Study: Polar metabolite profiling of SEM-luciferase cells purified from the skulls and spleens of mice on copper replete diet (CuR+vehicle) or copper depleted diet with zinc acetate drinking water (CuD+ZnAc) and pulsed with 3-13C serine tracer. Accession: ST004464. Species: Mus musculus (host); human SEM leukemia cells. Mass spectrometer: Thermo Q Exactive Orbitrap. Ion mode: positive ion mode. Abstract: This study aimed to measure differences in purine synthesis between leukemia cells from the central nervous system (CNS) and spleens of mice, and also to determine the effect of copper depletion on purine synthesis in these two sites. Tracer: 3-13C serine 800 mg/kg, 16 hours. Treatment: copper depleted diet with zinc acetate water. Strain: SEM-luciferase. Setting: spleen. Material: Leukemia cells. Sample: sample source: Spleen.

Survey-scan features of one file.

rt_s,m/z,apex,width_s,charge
107,834.569,6.8e6,21,1
107,768.521,5.6e6,63,1
107,830.538,4.3e6,20,1
107,720.556,3.6e6,26,1
107,772.589,2.3e6,21,1
107,854.540,2.1e6,21,1
107,420.309,1.2e6,22,-
107,742.504,1.2e6,24,1
107,86.950,1.1e6,20,-
107,790.589,1.1e6,21,-
107,814.599,1.1e6,20,-
108,760.553,5.0e7,20,1
108,758.537,3.5e7,20,1
108,786.568,3.4e7,22,1
108,784.552,2.9e7,20,1
108,808.553,2.1e7,20,1
108,806.538,1.5e7,20,1
108,734.536,1.4e7,20,1
108,768.558,9.8e6,20,1
108,744.557,5.8e6,21,1
108,732.520,5.5e6,21,1
108,794.573,5.5e6,20,1
108,796.589,4.2e6,21,1
108,442.012,4.1e6,17,1
108,756.521,3.3e6,21,1
108,473.980,2.4e6,20,1
108,446.967,2.3e6,17,-
108,766.505,2.1e6,34,1
108,837.589,2.0e6,20,1
108,780.521,2.0e6,26,1
108,740.489,1.7e6,24,-
108,84.509,1.6e6,20,-
108,86.951,1.5e6,20,-
108,750.511,1.5e6,33,-
108,792.559,1.4e6,20,1
108,792.522,1.3e6,23,-
108,746.535,1.3e6,32,1
108,870.967,1.2e6,18,1
108,84.285,1.1e6,20,-
108,745.524,1.1e6,63,-
